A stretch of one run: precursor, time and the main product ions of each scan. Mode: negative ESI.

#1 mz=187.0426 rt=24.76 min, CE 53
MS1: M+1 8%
67.929 284
91.975 420
115.022 999
122.083 316
130.010 303
132.071 359
187.043 897

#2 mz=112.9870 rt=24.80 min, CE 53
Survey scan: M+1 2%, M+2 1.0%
61.066 134
65.328 114
68.996 999
88.378 127
88.573 115
109.926 122

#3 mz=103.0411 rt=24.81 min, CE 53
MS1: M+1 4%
57.034 642
59.014 785
64.959 342
73.030 684
103.041 999

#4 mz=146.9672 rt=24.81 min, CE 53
55.065 37
61.988 999
89.025 93
102.950 101

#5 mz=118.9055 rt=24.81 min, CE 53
64.390 763
91.976 999

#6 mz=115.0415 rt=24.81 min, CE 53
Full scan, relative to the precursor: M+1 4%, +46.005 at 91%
65.383 856
75.302 949
112.490 999

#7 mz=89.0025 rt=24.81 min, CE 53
71.014 999
87.009 721

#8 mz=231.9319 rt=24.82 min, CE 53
53.563 607
57.589 682
59.729 793
83.517 724
110.912 734
123.314 999
150.012 771
165.192 756
228.425 903

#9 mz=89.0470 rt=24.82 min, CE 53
71.014 999
72.993 165
87.009 499

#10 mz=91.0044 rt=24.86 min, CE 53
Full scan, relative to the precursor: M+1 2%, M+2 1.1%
54.967 824
71.695 921
79.193 999

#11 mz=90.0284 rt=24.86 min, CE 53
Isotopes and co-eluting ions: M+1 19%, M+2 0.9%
64.339 42
70.745 47
76.038 54
86.965 48
90.028 999

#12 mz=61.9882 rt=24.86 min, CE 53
61.988 999

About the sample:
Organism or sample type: Rattus norvegicus
MS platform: Thermo Q Exactive Orbitrap
Sample: health: chronic social isolation (depression model); material: serum; treatment: fluoxetine; dose: 15 mg/kg/day; time: 3 weeks treatment; group: Chronic social isolation
Project: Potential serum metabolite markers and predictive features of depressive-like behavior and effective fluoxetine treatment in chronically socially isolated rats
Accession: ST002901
